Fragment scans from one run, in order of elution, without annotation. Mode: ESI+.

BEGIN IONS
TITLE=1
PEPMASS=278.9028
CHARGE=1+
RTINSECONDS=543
56.953 13
59.026 2
60.976 6
80.929 29
82.941 9
87.012 3
90.958 7
105.057 2
123.115 2
142.970 5
148.990 100
158.943 2
161.100 2
163.029 3
191.066 1
219.004 3
220.950 14
261.214 2
END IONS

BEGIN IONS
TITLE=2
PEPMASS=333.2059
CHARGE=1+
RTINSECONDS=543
80.932 100
90.877 32
99.002 29
134.949 73
143.101 45
145.004 24
149.020 28
159.001 39
165.053 25
196.964 33
202.088 67
216.176 50
216.878 35
245.060 26
264.946 27
272.993 45
287.018 42
315.083 48
END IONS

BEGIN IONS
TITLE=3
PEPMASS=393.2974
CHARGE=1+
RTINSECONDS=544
81.039 61
84.078 26
102.119 95
119.971 24
143.000 90
158.944 30
184.203 34
191.206 25
193.138 57
202.042 100
209.016 54
216.120 57
228.089 24
246.039 30
252.902 44
260.113 26
282.192 28
284.955 26
END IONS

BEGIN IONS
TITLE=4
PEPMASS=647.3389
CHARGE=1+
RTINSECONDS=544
102.006 11
123.093 36
159.020 8
202.178 10
210.876 6
215.929 100
216.273 91
252.958 7
267.144 6
298.184 14
386.126 17
401.387 6
403.153 7
433.173 84
467.533 7
471.135 10
515.115 8
589.240 8
END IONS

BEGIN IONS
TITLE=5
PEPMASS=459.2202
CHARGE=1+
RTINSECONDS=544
73.043 16
80.949 19
91.023 14
123.077 28
135.012 12
137.031 15
149.030 56
167.039 50
196.947 12
216.105 29
221.041 58
225.038 100
239.103 65
269.032 13
281.005 16
295.026 23
299.079 69
343.037 19
END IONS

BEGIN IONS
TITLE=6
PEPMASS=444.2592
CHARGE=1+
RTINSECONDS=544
56.971 6
71.089 12
81.042 3
86.072 4
121.072 4
123.075 3
139.109 16
148.980 2
167.003 2
185.120 29
203.115 100
203.913 2
216.070 4
220.959 3
221.986 2
239.170 3
239.991 3
315.235 4
END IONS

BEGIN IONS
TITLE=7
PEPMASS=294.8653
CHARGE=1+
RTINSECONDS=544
56.963 4
73.018 18
81.017 16
84.042 5
85.082 5
90.975 100
95.086 3
102.090 13
123.135 17
133.041 3
143.055 12
145.080 7
158.942 28
193.178 4
202.096 17
216.120 10
225.069 80
227.031 18
END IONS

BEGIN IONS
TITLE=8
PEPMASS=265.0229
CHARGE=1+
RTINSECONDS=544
57.002 6
80.978 100
82.954 18
83.981 9
91.019 6
102.081 20
116.920 7
123.155 15
134.994 15
145.013 18
148.982 8
159.007 10
163.037 8
177.001 5
202.066 13
204.997 13
223.006 14
247.089 6
END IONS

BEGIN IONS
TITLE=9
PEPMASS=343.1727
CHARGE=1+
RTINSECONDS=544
73.072 11
80.950 100
90.975 38
105.046 14
123.043 42
143.075 27
145.021 15
158.938 13
162.945 27
193.238 9
202.080 39
203.179 11
216.129 13
217.032 20
220.065 10
255.083 8
274.973 8
284.985 8
END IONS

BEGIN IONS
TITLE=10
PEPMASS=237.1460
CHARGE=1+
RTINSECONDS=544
54.944 43
57.038 43
58.914 47
81.006 49
83.050 41
90.997 100
95.053 74
97.045 45
109.039 57
111.048 49
121.083 58
133.021 46
135.012 49
177.089 48
179.110 67
181.113 43
191.181 70
219.126 61
END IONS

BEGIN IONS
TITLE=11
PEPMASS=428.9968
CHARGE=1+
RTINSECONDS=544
72.994 23
80.951 35
91.025 30
98.958 81
105.074 28
123.038 19
133.076 26
148.984 23
159.044 16
166.986 24
208.940 36
216.100 17
224.936 17
234.946 18
240.984 33
248.992 35
358.995 100
370.994 29
END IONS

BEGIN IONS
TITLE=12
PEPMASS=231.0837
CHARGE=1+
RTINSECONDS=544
55.013 17
56.992 13
64.924 100
68.935 13
80.968 57
82.957 24
85.049 16
94.976 13
97.054 16
104.977 65
133.152 23
161.118 16
162.878 21
171.173 18
174.873 16
184.921 13
188.965 18
213.147 37
END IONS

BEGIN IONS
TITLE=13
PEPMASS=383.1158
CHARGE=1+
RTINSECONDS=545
80.954 15
82.966 7
134.951 12
188.981 7
202.993 100
208.997 7
216.037 6
242.018 15
244.771 5
246.803 5
257.073 4
264.826 6
266.818 5
286.921 5
295.099 6
314.961 6
325.076 11
342.985 6
END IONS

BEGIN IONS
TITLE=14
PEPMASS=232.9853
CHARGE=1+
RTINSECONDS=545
57.008 34
58.974 30
68.918 18
80.941 22
82.874 25
95.044 31
96.932 100
105.061 65
109.016 25
131.013 25
133.104 23
135.164 22
152.970 23
161.093 21
173.098 18
175.007 35
176.940 48
215.034 66
END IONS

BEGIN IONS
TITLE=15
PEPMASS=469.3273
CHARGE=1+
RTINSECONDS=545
80.993 13
86.097 14
102.109 91
112.124 9
168.115 49
184.138 31
202.079 13
209.018 7
329.195 9
342.908 8
343.252 8
369.215 28
390.653 11
411.116 11
423.150 17
450.995 29
451.300 24
452.249 100
END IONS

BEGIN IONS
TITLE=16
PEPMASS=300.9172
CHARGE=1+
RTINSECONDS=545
81.021 52
86.025 100
87.081 55
96.994 27
102.041 57
105.038 49
123.163 91
124.085 38
142.994 37
184.862 62
202.215 58
216.105 75
217.149 35
222.946 35
233.012 32
241.994 81
242.895 62
283.037 34
END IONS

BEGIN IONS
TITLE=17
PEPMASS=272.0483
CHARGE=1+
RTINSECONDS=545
57.037 10
58.024 100
80.976 20
83.002 5
85.084 5
95.044 5
99.032 5
115.155 9
121.158 5
123.128 53
133.008 4
135.954 7
140.077 17
143.138 6
144.962 9
164.102 33
202.075 11
213.935 11
END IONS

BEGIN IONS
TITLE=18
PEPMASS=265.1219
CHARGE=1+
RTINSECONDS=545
56.954 12
80.936 100
82.965 47
90.975 12
95.104 10
98.993 16
109.072 11
133.073 13
140.884 12
143.044 13
148.971 18
188.977 15
198.945 10
207.119 10
209.059 13
224.059 11
225.074 30
249.075 17
END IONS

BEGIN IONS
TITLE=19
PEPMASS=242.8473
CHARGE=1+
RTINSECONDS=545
43.930 8
54.939 8
57.021 20
61.996 13
81.043 32
83.057 17
84.016 17
85.079 15
102.141 100
102.915 15
123.086 43
143.052 53
145.022 19
159.008 9
184.964 29
193.123 13
202.164 39
216.969 11
END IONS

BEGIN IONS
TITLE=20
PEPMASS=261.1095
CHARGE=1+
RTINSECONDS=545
56.941 3
64.907 2
80.976 100
85.104 2
95.073 2
120.007 4
123.140 5
134.951 55
140.883 2
144.994 6
147.120 2
148.940 3
158.934 3
175.056 3
177.020 5
203.058 9
218.901 7
243.245 5
END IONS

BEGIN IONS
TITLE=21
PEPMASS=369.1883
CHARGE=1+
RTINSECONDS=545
72.994 6
91.013 9
96.959 4
104.947 8
123.068 5
149.065 88
166.999 88
174.952 8
225.063 10
230.964 7
232.954 10
281.018 22
283.115 4
295.123 4
299.084 100
301.145 9
311.019 5
327.092 42
END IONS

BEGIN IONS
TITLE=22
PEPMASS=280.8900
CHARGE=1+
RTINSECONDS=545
73.057 22
80.894 87
90.891 35
105.035 16
117.118 46
133.053 18
135.120 17
144.918 78
163.036 29
164.047 23
164.908 40
175.049 24
220.908 51
222.995 100
225.091 16
262.926 15
265.066 23
267.010 54
END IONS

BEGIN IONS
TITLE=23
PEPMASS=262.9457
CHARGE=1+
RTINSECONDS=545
80.882 66
82.912 81
90.996 6
99.013 5
102.058 6
105.005 7
122.036 8
134.912 42
144.960 13
146.959 13
162.907 17
164.087 25
164.977 12
193.084 6
202.943 34
204.887 8
221.040 100
245.145 13
END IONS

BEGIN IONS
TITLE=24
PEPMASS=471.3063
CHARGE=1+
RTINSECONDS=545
80.881 12
89.086 10
99.070 9
101.065 11
123.108 69
133.023 12
164.997 13
184.066 8
201.037 9
201.975 13
216.073 100
246.266 8
258.184 89
284.068 16
302.224 11
332.043 8
371.147 14
372.137 26
END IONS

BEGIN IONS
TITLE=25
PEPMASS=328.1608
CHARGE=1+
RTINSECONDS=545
81.002 55
84.069 32
85.091 19
99.103 22
102.083 55
143.047 66
145.007 32
184.118 26
187.087 15
202.084 100
216.100 35
221.114 58
224.943 19
227.155 17
228.126 43
239.098 62
246.175 15
328.158 84
END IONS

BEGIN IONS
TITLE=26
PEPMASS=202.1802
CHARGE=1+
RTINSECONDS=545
43.911 7
54.984 2
57.007 5
57.968 3
62.022 39
81.048 2
83.112 1
84.092 10
85.069 7
99.071 7
101.001 3
102.092 100
114.033 2
115.024 2
123.071 7
145.016 12
146.011 4
202.184 80
END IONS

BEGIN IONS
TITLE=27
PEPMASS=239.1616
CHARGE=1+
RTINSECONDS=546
44.914 35
57.013 28
64.941 15
72.992 24
80.999 20
84.976 17
90.992 81
94.992 22
105.059 30
109.024 18
110.971 18
122.989 26
133.093 24
162.981 25
164.982 14
179.031 24
181.056 15
221.020 100
END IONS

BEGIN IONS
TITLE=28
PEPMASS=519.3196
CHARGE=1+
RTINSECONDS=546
80.934 6
84.022 5
102.084 100
123.150 19
124.049 5
128.040 5
136.062 11
148.971 6
184.118 14
197.151 5
202.092 6
298.964 17
334.924 5
344.891 7
371.161 8
376.208 11
419.224 13
483.323 37
END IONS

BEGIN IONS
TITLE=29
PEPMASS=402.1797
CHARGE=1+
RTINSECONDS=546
80.896 48
90.952 29
99.041 100
100.026 25
123.120 62
148.996 40
171.121 34
197.049 33
221.036 39
222.226 52
225.132 81
226.035 72
239.068 52
240.038 70
296.040 89
300.198 48
334.965 30
345.001 29
END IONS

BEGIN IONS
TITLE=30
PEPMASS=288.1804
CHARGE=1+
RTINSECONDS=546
57.025 7
58.025 9
71.995 15
73.983 90
80.999 15
82.992 16
84.999 29
99.994 18
123.151 22
135.118 6
147.089 100
156.076 13
161.977 16
165.085 71
196.809 5
221.973 6
270.092 9
271.195 6
END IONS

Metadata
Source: Homo sapiens
Instrument: Orbitrap Eclipse
Study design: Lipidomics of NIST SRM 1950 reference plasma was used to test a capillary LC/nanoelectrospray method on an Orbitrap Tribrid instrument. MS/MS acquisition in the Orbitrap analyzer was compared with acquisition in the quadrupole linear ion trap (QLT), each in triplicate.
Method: MS/MS in quadrupole linear ion trap
Material: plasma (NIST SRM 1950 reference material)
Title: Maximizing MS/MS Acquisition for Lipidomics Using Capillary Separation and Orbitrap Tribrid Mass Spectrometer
